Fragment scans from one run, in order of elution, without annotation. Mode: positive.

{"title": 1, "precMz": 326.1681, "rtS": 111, "peak_list": [[99.079,13],[100.091,8],[110.070,18],[111.046,9],[138.101,8],[139.050,7],[140.060,10],[156.073,12],[157.084,10],[187.106,9],[213.108,8],[219.145,12],[221.163,14],[236.180,14],[264.172,10],[267.170,12],[269.065,8],[280.176,14],[280.240,10],[281.156,9],[282.183,8],[287.024,10],[304.958,8],[308.163,10],[308.187,11],[318.118,12],[320.920,14],[326.171,100]]}

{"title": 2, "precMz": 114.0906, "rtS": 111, "peak_list": [[95.088,27],[114.093,100]]}

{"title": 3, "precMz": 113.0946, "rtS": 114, "peak_list": [[95.082,54],[96.081,22],[96.097,28],[97.062,17],[113.098,100]]}

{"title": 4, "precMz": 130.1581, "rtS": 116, "peak_list": [[113.062,17],[130.157,100]]}

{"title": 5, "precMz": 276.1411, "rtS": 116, "peak_list": [[110.081,21],[111.079,24],[115.106,24],[116.033,25],[121.067,22],[131.085,12],[147.077,25],[161.100,31],[162.038,54],[173.065,24],[188.063,27],[207.070,18],[213.938,18],[215.137,20],[223.131,17],[230.139,22],[241.083,16],[246.966,22],[257.071,19],[257.145,22],[258.163,27],[259.062,28],[259.188,23],[274.165,25],[276.142,100]]}

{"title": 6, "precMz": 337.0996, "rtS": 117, "peak_list": [[97.022,36],[145.050,13],[159.079,16],[179.071,15],[209.118,11],[220.095,20],[222.088,17],[223.093,23],[237.043,12],[245.026,6],[279.051,15],[279.127,9],[301.110,23],[302.972,15],[303.073,16],[319.130,28],[319.154,23],[320.196,11],[321.157,15],[335.175,17],[337.104,100]]}

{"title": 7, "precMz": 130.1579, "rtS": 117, "peak_list": [[94.908,16],[130.159,100]]}

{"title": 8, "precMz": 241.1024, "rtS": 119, "peak_list": [[95.088,20],[123.085,13],[129.048,7],[135.082,18],[139.079,18],[153.071,15],[159.096,16],[162.074,23],[165.095,10],[169.049,10],[183.080,14],[183.098,11],[183.190,10],[194.050,15],[205.077,18],[207.099,13],[223.092,29],[223.137,14],[224.096,12],[225.150,10],[241.103,100]]}

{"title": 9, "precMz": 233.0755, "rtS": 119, "peak_list": [[119.086,16],[164.111,16],[174.054,16],[199.096,22],[214.127,9],[214.917,18],[217.107,18],[217.145,16],[231.120,11],[233.079,100]]}

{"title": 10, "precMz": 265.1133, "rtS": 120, "peak_list": [[113.061,14],[114.063,18],[120.080,40],[130.052,17],[183.104,12],[214.982,10],[222.112,14],[223.090,10],[246.143,15],[249.077,16],[265.114,100]]}

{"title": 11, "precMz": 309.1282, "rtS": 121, "peak_list": [[93.033,5],[95.051,5],[99.083,5],[117.090,7],[124.999,5],[129.059,6],[136.079,5],[139.046,5],[149.049,6],[149.093,6],[165.051,5],[191.077,7],[207.136,5],[213.082,6],[219.175,7],[229.087,6],[233.150,7],[237.080,6],[242.951,6],[245.110,7],[257.060,5],[265.162,8],[266.165,5],[266.194,5],[291.172,6],[293.204,7],[307.132,5],[309.132,100]]}

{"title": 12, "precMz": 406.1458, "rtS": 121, "peak_list": [[104.069,17],[104.087,18],[105.074,14],[117.095,16],[123.043,21],[139.039,13],[151.039,15],[163.039,16],[167.092,16],[169.067,16],[181.051,14],[189.061,22],[191.101,13],[193.044,16],[201.121,18],[207.063,13],[208.060,16],[223.078,13],[243.044,14],[256.983,16],[271.127,15],[273.045,18],[277.088,26],[290.941,14],[303.088,100],[304.090,35],[342.158,13],[406.151,14]]}

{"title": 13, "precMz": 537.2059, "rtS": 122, "peak_list": [[144.069,11],[175.128,11],[193.047,12],[199.090,13],[223.095,15],[225.000,15],[225.110,24],[237.016,10],[241.213,11],[245.909,9],[249.089,15],[251.127,14],[261.214,11],[265.117,11],[283.110,9],[284.076,9],[291.095,14],[303.052,13],[309.121,13],[324.135,13],[337.100,100],[338.108,20],[347.053,10],[351.127,10],[411.844,18],[446.652,15],[498.171,11],[524.263,15]]}

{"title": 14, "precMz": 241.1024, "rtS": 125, "peak_list": [[102.091,15],[153.083,15],[168.110,21],[177.054,13],[181.083,15],[181.969,14],[183.061,11],[183.096,14],[189.127,31],[197.077,12],[205.123,15],[207.134,14],[223.054,14],[241.105,100]]}

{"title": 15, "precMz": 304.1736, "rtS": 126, "peak_list": [[112.087,10],[113.059,100],[113.097,11],[114.048,10],[114.063,35],[128.074,12],[137.058,94],[138.080,12],[144.092,13],[152.062,9],[156.079,11],[168.138,13],[174.085,9],[180.077,11],[186.110,10],[188.022,15],[191.019,14],[203.094,9],[207.093,11],[207.130,13],[212.072,11],[226.158,12],[240.187,10],[259.043,9],[268.161,13],[286.151,9],[295.141,11],[304.169,12]]}

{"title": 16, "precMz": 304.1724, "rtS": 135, "peak_list": [[111.082,15],[113.060,100],[114.046,13],[114.062,17],[123.080,15],[128.045,12],[137.061,19],[160.085,17],[171.106,17],[185.066,14],[198.091,15],[205.123,13],[209.110,13],[221.075,21],[225.045,14],[232.124,14],[243.094,13],[251.114,16],[251.174,19],[257.069,14],[258.127,12],[259.114,14],[265.117,17],[267.196,13],[271.097,16],[273.095,14],[287.156,13],[304.170,12]]}

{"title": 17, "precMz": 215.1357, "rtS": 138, "peak_list": [[85.041,29],[109.080,24],[111.047,23],[111.067,17],[139.062,22],[151.052,38],[152.070,22],[154.124,19],[155.083,14],[155.106,54],[156.114,23],[169.152,15],[170.122,17],[173.081,12],[181.086,62],[181.105,27],[181.137,32],[197.080,12],[198.127,20],[215.138,100]]}

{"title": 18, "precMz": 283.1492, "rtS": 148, "peak_list": [[91.054,10],[99.046,11],[101.069,13],[123.114,9],[127.042,5],[136.063,8],[141.087,8],[143.074,13],[167.110,7],[172.058,12],[177.094,8],[193.081,7],[199.101,9],[207.102,7],[208.103,10],[231.148,6],[240.064,7],[247.132,8],[249.156,9],[261.041,9],[265.144,9],[266.076,13],[266.163,15],[267.089,14],[267.148,11],[281.097,6],[283.153,100]]}

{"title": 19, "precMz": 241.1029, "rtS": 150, "peak_list": [[79.052,17],[83.049,21],[95.084,18],[99.042,20],[107.084,16],[111.080,15],[123.078,15],[125.068,18],[143.108,24],[149.103,26],[151.082,22],[152.092,23],[153.091,21],[156.958,16],[158.996,15],[161.130,38],[163.080,22],[165.086,18],[167.112,16],[181.126,26],[207.133,19],[211.133,16],[223.048,23],[223.087,19],[223.137,18],[225.149,21],[239.133,16],[241.104,100]]}

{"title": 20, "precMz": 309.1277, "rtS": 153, "peak_list": [[95.084,9],[123.040,8],[125.094,8],[125.114,8],[131.069,7],[139.055,7],[141.091,7],[147.028,7],[165.100,7],[166.063,10],[166.094,9],[175.096,9],[183.101,6],[191.077,9],[197.083,6],[203.108,10],[211.202,8],[241.052,9],[243.128,8],[245.151,6],[261.111,8],[266.149,7],[267.017,11],[273.167,10],[290.082,7],[293.134,7],[307.094,8],[309.131,100]]}

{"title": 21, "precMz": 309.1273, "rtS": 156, "peak_list": [[99.048,3],[109.122,6],[135.043,6],[143.102,5],[161.100,4],[165.128,5],[169.111,4],[187.027,5],[189.092,3],[191.099,4],[193.169,5],[195.100,3],[199.155,5],[220.096,4],[223.108,4],[233.153,3],[247.094,4],[249.193,6],[250.143,4],[254.865,4],[265.091,3],[266.084,4],[291.212,4],[293.148,3],[293.194,10],[307.086,5],[307.151,4],[309.131,100]]}

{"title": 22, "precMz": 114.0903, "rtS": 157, "peak_list": [[89.000,5],[114.090,100]]}

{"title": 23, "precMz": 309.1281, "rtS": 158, "peak_list": [[95.046,5],[107.095,6],[121.128,7],[158.993,7],[160.050,7],[171.100,8],[175.035,10],[181.083,8],[182.100,6],[202.114,7],[205.120,8],[207.176,7],[211.136,5],[211.988,5],[216.020,5],[221.113,7],[231.108,5],[233.278,6],[235.048,6],[245.107,12],[246.165,7],[247.031,6],[263.026,7],[272.092,8],[291.036,6],[292.257,5],[307.149,8],[309.130,100]]}

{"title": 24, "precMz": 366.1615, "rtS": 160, "peak_list": [[121.061,22],[186.146,14],[189.053,20],[199.073,24],[203.126,16],[213.129,18],[234.122,100],[234.147,22],[235.133,31],[236.091,22],[258.154,22],[274.215,15],[282.009,18],[287.112,22],[297.074,22],[305.132,19],[307.125,22],[307.175,20],[309.136,18],[312.151,21],[328.159,23],[329.951,38],[342.000,26],[349.142,29],[350.158,18],[350.274,16],[364.192,21],[366.162,20]]}

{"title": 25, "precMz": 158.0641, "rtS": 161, "peak_list": [[84.040,12],[95.086,98],[97.993,25],[107.082,12],[113.096,100],[113.127,29],[139.076,42],[139.118,19],[141.091,28],[141.961,30]]}

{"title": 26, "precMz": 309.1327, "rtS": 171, "peak_list": [[95.051,10],[99.080,8],[101.061,8],[116.112,9],[121.036,9],[137.094,12],[139.049,11],[139.114,9],[153.095,10],[169.103,14],[169.124,11],[174.151,11],[175.151,10],[181.134,8],[187.111,10],[195.070,12],[211.079,9],[231.135,8],[237.093,10],[247.033,10],[253.059,10],[266.978,8],[290.130,9],[291.189,10],[293.206,20],[299.096,14],[307.156,9],[309.135,100]]}

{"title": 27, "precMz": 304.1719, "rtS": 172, "peak_list": [[84.963,22],[95.052,21],[113.059,100],[138.101,19],[150.063,30],[167.110,16],[169.044,19],[181.049,50],[181.073,16],[183.088,20],[197.011,20],[198.125,22],[216.041,15],[219.022,17],[219.175,22],[249.196,16],[250.963,16],[251.168,18],[258.083,23],[260.000,23],[265.092,27],[267.015,20],[267.160,33],[268.161,28],[269.114,17],[271.055,21],[285.081,22],[285.135,35]]}

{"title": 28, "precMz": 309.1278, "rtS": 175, "peak_list": [[105.068,7],[121.039,5],[125.093,5],[137.036,6],[167.079,5],[175.160,5],[176.988,5],[187.150,6],[188.077,5],[191.116,4],[192.127,5],[209.136,6],[215.119,7],[217.066,5],[233.093,5],[234.119,5],[247.038,4],[247.123,4],[251.127,6],[251.161,6],[289.053,6],[289.127,5],[291.192,4],[292.107,5],[293.167,5],[299.148,4],[307.149,28],[309.132,100]]}

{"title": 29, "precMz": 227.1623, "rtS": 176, "peak_list": [[91.052,11],[95.088,10],[107.083,10],[109.102,13],[110.102,10],[111.081,10],[119.064,11],[123.080,18],[125.097,10],[127.075,17],[127.113,26],[128.118,11],[131.089,11],[135.082,10],[149.135,20],[151.111,20],[167.159,11],[169.123,19],[169.157,13],[173.134,14],[191.141,31],[193.089,11],[209.072,10],[209.152,100],[210.156,12],[211.078,13],[224.019,10],[227.161,51]]}

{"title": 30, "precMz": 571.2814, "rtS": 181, "peak_list": [[159.114,9],[163.077,10],[167.068,11],[173.133,9],[181.052,12],[182.055,9],[209.075,11],[209.153,9],[241.099,13],[268.161,10],[278.140,9],[285.135,12],[286.134,9],[287.105,20],[307.149,17],[309.093,10],[309.143,100],[325.186,9],[327.168,12],[341.098,11],[343.121,9],[355.164,9],[405.167,9],[441.306,10],[445.172,10],[527.117,10],[569.198,10],[569.336,12]]}

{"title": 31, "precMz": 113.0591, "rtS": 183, "peak_list": [[77.612,8],[96.083,12],[113.060,100]]}

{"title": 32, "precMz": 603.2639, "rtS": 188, "peak_list": [[143.105,36],[155.105,46],[181.050,36],[199.149,42],[205.085,100],[209.052,36],[209.084,81],[211.090,43],[235.061,44],[252.980,43],[257.107,42],[263.092,38],[267.159,38],[305.138,36],[306.135,54],[319.092,36],[321.141,44],[339.141,39],[341.193,51],[363.178,40],[381.188,38],[395.209,58],[416.181,47],[431.128,51],[441.139,56],[445.164,46],[525.294,40],[535.342,47]]}

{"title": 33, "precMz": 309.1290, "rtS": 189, "peak_list": [[99.061,5],[107.058,4],[109.068,4],[109.084,4],[113.055,5],[127.076,4],[129.059,4],[138.099,5],[140.053,4],[142.008,4],[156.109,4],[167.066,5],[174.970,4],[187.144,4],[191.104,5],[219.098,5],[257.200,4],[265.182,5],[271.130,4],[273.157,5],[273.187,4],[290.137,6],[291.145,4],[291.189,4],[291.244,4],[293.171,5],[307.149,26],[309.131,100]]}

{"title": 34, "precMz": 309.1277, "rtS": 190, "peak_list": [[113.061,18],[115.069,8],[115.084,6],[115.112,9],[121.109,7],[135.082,13],[163.151,8],[169.098,6],[169.119,6],[174.967,9],[175.080,9],[177.067,6],[177.213,8],[183.107,9],[189.127,6],[205.052,6],[207.100,7],[211.150,7],[215.137,6],[230.192,8],[233.101,10],[237.089,6],[263.101,7],[273.141,6],[289.015,6],[293.208,6],[307.148,18],[309.131,100]]}

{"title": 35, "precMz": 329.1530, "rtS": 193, "peak_list": [[95.083,12],[99.048,14],[113.058,17],[121.099,13],[157.069,12],[161.034,12],[176.078,14],[187.057,13],[193.090,14],[193.117,14],[203.152,18],[209.117,14],[211.080,15],[212.083,18],[223.132,14],[235.101,14],[252.116,12],[252.151,12],[253.088,12],[270.125,13],[277.166,18],[291.134,15],[292.193,13],[293.178,20],[295.192,25],[301.085,16],[311.131,37],[329.158,100]]}

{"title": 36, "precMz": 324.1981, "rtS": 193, "peak_list": [[95.083,66],[113.060,66],[115.078,91],[117.073,66],[123.074,69],[131.974,83],[133.060,83],[143.105,77],[147.106,77],[171.109,77],[177.107,71],[179.106,91],[181.103,77],[188.099,66],[190.019,100],[199.071,69],[203.123,69],[223.176,66],[227.085,100],[237.194,100],[245.164,69],[251.119,80],[254.099,86],[290.178,71],[304.101,77],[305.192,89],[307.196,80],[307.220,91]]}

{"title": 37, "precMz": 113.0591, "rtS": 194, "peak_list": [[112.085,18],[113.059,100],[113.089,28]]}

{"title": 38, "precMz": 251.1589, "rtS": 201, "peak_list": [[77.060,17],[110.039,11],[151.118,11],[160.055,6],[164.078,13],[167.035,11],[175.114,9],[179.068,5],[183.032,11],[193.072,9],[197.923,7],[220.137,13],[235.091,11],[251.159,100]]}

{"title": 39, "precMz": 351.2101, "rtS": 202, "peak_list": [[101.059,8],[123.038,6],[137.057,7],[158.101,7],[163.026,6],[171.108,9],[173.099,6],[181.083,8],[183.107,6],[184.057,10],[193.122,9],[227.148,7],[251.114,6],[251.139,9],[269.039,7],[277.095,6],[293.133,8],[295.134,16],[303.087,7],[308.191,9],[325.096,7],[333.203,17],[335.223,6],[339.101,7],[349.139,6],[349.187,7],[349.272,7],[351.213,100]]}

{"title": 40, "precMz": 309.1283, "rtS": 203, "peak_list": [[85.067,7],[110.102,5],[113.057,6],[117.084,7],[121.100,6],[124.076,7],[125.097,6],[139.078,11],[165.067,6],[167.115,6],[171.111,6],[177.088,5],[177.123,5],[179.106,5],[183.112,6],[188.082,6],[193.169,8],[201.129,6],[208.091,6],[215.180,8],[233.117,6],[239.182,6],[248.831,6],[275.212,12],[292.288,6],[293.215,6],[307.147,5],[309.132,100]]}

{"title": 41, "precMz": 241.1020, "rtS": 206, "peak_list": [[81.069,17],[85.065,11],[91.043,12],[95.053,22],[99.046,10],[101.059,11],[111.080,10],[119.084,11],[121.107,11],[123.114,10],[125.096,16],[140.048,11],[143.102,7],[157.093,10],[165.139,9],[179.111,14],[181.041,12],[195.102,18],[199.149,7],[205.120,11],[207.084,11],[209.055,11],[222.103,13],[222.145,9],[223.139,10],[223.170,10],[225.162,11],[241.104,100]]}

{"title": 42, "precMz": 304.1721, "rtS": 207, "peak_list": [[113.060,100],[114.057,23],[114.061,22],[117.050,21],[137.064,21],[143.105,21],[188.015,9],[188.069,17],[189.048,7],[190.096,21],[207.159,21],[209.165,10],[215.014,12],[225.141,15],[228.100,16],[233.078,13],[241.081,14],[249.184,16],[251.165,15],[266.205,24],[269.173,21],[269.206,12],[275.087,21],[287.150,17],[302.173,13],[304.169,16]]}

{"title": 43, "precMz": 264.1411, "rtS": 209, "peak_list": [[107.051,14],[109.068,15],[113.060,100],[114.061,14],[123.078,7],[134.994,9],[149.093,11],[160.118,12],[163.072,18],[163.095,17],[185.134,16],[187.076,7],[194.114,13],[202.131,18],[207.104,14],[209.078,10],[211.165,13],[215.066,9],[229.081,15],[229.123,8],[235.082,11],[240.098,10],[245.157,12],[247.119,24]]}

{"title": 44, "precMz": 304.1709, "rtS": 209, "peak_list": [[110.060,10],[113.060,75],[113.080,14],[121.098,15],[122.035,15],[122.103,14],[137.060,100],[138.063,14],[139.069,13],[160.067,11],[165.121,12],[179.138,14],[183.085,17],[195.084,20],[204.095,14],[207.018,11],[212.089,13],[214.944,14],[229.126,10],[233.071,19],[234.106,16],[238.096,12],[261.140,15],[267.203,14],[274.116,11],[287.129,17],[287.163,18],[288.132,17]]}

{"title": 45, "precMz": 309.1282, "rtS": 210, "peak_list": [[93.068,6],[99.043,6],[105.064,7],[123.093,7],[127.037,7],[127.108,10],[156.069,5],[165.129,7],[169.139,7],[179.105,8],[183.066,7],[189.091,6],[204.146,6],[209.159,8],[211.072,6],[218.120,5],[223.083,7],[225.149,5],[233.162,8],[250.177,6],[264.158,5],[291.019,6],[291.250,6],[292.192,5],[293.119,5],[293.184,6],[307.186,7],[309.128,100]]}

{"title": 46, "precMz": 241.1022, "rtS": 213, "peak_list": [[85.064,13],[99.046,16],[105.072,9],[122.985,7],[152.950,2],[163.133,7],[164.076,11],[165.093,14],[177.129,13],[182.098,7],[182.119,7],[187.079,7],[200.168,6],[202.094,14],[205.086,7],[207.090,15],[209.147,9],[213.143,10],[223.120,12],[225.105,10],[229.072,7],[234.115,12],[239.130,8],[241.105,100]]}

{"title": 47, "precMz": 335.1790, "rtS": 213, "peak_list": [[98.051,63],[99.040,37],[109.066,47],[111.042,35],[130.066,63],[134.105,51],[136.126,42],[148.122,42],[149.059,68],[151.064,63],[167.069,44],[189.037,51],[194.075,75],[199.149,35],[207.062,60],[221.140,42],[239.124,40],[250.090,42],[251.127,40],[281.191,51],[299.151,47],[305.056,39],[305.136,63],[317.142,63],[317.188,44],[319.190,54],[333.121,40],[333.166,100]]}

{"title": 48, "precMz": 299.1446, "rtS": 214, "peak_list": [[95.051,8],[124.081,7],[129.109,5],[133.095,7],[139.112,7],[149.059,6],[151.104,6],[152.048,6],[168.082,10],[181.035,6],[188.109,6],[196.106,8],[207.136,7],[211.073,8],[213.106,6],[223.125,7],[226.065,10],[231.084,6],[241.046,8],[242.886,8],[263.127,5],[265.150,6],[281.135,9],[281.171,7],[283.104,6],[291.108,8],[297.235,6],[299.146,100]]}

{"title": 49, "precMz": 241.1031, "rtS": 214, "peak_list": [[80.924,3],[85.069,14],[91.919,15],[95.051,13],[108.055,13],[121.065,12],[147.084,13],[163.075,15],[163.113,16],[180.104,13],[187.093,8],[203.095,13],[211.096,18],[220.128,14],[227.093,9],[229.079,18],[234.115,20],[241.104,100]]}

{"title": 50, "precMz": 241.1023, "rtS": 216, "peak_list": [[125.096,22],[161.092,20],[161.110,27],[165.087,21],[167.081,19],[172.131,18],[183.112,24],[183.137,17],[206.157,16],[223.125,17],[224.150,23],[230.062,7],[241.104,100]]}

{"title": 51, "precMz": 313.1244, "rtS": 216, "peak_list": [[99.042,11],[117.090,30],[118.095,17],[125.059,14],[153.105,17],[173.091,11],[178.145,13],[193.089,13],[193.158,14],[211.072,15],[213.085,14],[218.162,15],[237.082,14],[247.132,12],[249.158,13],[252.131,12],[259.165,12],[279.197,11],[294.208,12],[295.125,15],[295.160,17],[299.240,12],[300.064,13],[311.081,11],[311.135,16],[311.213,17],[311.265,16],[313.126,100]]}

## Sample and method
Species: Homo sapiens
Instrument: maXis
Material: skin swab, upper back
Clinical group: healthy
Method: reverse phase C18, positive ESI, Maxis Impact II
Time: Week 3
Study: Lululemon clothes study
MassIVE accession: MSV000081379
